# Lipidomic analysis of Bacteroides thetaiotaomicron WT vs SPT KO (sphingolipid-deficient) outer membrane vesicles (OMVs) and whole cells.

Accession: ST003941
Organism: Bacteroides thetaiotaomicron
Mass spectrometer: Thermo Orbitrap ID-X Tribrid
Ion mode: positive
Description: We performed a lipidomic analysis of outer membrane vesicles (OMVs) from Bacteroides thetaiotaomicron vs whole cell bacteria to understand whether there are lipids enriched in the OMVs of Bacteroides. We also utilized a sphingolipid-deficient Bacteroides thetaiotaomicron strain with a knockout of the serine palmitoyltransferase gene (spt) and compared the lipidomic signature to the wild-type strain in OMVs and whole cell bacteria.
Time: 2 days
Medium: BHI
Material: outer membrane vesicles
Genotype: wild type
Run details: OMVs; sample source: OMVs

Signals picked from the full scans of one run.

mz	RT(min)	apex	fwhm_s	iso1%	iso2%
733.429	7.81	1.0e5	5	-	-
692.542	7.81	5.7e4	6	-	-
698.499	7.82	3.5e5	3	52	13
609.484	7.82	1.3e5	6	-	-
468.867	7.82	1.3e5	11	-	-
671.458	7.82	7.4e4	5	38	-
474.884	7.82	6.5e4	11	-	-
795.400	7.82	5.2e4	3	37	-
739.526	7.82	5.1e4	2	-	-
591.460	7.83	2.7e5	6	34	-
708.481	7.83	2.2e5	3	-	-
454.851	7.83	9.2e4	10	-	-
681.473	7.83	5.3e4	2	43	-
580.470	7.83	3.4e5	7	33	-
691.539	7.83	1.3e5	7	-	-
597.484	7.83	1.1e5	6	43	-
694.454	7.83	9.1e4	3	36	-
677.523	7.84	1.7e5	4	43	-
626.467	7.84	1.6e5	3	39	-
600.568	7.84	1.5e5	3	35	-
640.483	7.84	9.6e4	3	39	-
586.504	7.84	9.1e4	7	33	-
996.820	7.84	8.2e4	3	58	-
632.484	7.84	5.5e4	4	-	-
374.880	7.86	5.1e4	9	-	-
614.536	7.86	9.1e4	8	43	-
595.481	7.88	6.0e4	3	-	-
495.489	7.90	1.3e5	5	39	-
867.476	7.90	1.1e5	3	-	-
622.538	7.91	3.6e5	3	49	12
579.460	7.91	3.4e5	4	31	-
847.444	7.91	3.4e5	7	40	-
777.507	7.91	2.9e5	7	46	-
764.495	7.91	2.8e5	7	24	-
861.459	7.91	2.0e5	7	44	-
853.461	7.91	1.9e5	7	44	-
720.996	7.91	1.8e5	3	58	-
528.462	7.91	1.5e5	6	40	-
751.479	7.91	1.4e5	3	97	-
1059.760	7.91	8.4e4	2	57	-
